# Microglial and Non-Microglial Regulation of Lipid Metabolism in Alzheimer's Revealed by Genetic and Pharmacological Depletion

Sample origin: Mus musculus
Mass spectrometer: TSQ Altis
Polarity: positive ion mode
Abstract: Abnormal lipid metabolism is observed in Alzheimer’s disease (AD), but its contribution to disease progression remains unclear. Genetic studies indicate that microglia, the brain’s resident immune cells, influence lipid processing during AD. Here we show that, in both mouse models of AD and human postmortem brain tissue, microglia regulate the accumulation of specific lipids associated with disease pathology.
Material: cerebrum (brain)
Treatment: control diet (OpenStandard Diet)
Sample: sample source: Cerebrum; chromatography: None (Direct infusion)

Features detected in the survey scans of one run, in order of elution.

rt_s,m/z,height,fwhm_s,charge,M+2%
50,934.5,2.3e5,26,-,-
50,578.3,2.1e5,18,-,-
50,611.7,1.9e5,5,-,-
50,928.1,1.9e5,269,-,-
50,927.2,1.9e5,12,-,-
50,556.2,1.8e5,11,-,-
51,990.5,3.8e5,5,1,-
51,626.2,2.6e5,255,1,-
51,883.1,2.5e5,9,-,-
51,862.4,2.2e5,19,-,-
52,704.3,2.3e5,5,-,-
52,589.7,2.2e5,11,-,-
52,625.3,2.1e5,12,-,-
53,859.7,5.9e5,4,-,-
53,987.4,2.9e5,10,-,-
53,872.5,1.9e5,256,-,-
54,923.6,2.4e5,253,-,-
54,893.5,2.3e5,249,-,-
54,939.6,2.3e5,252,-,-
54,530.8,1.9e5,8,-,-
54,700.1,1.9e5,7,-,-
55,865.7,1.2e6,4,1,-
55,574.6,3.2e5,8,-,-
55,515.3,3.0e5,20,-,-
55,882.7,2.5e5,262,-,-
55,659.0,2.2e5,11,-,-
55,981.7,2.1e5,11,-,-
55,987.9,2.0e5,263,-,-
55,966.7,2.0e5,272,-,-
55,555.0,1.8e5,13,-,-
55,951.9,1.8e5,6,-,-
56,957.9,4.1e5,3,1,-
56,906.7,2.3e5,260,-,-
56,928.8,2.2e5,271,-,-
56,935.7,2.0e5,273,-,-
56,910.0,1.8e5,10,-,-
56,919.2,1.8e5,253,-,-
57,892.7,5.1e5,7,-,-
57,748.1,4.8e5,6,-,-
57,557.1,3.4e5,7,-,-
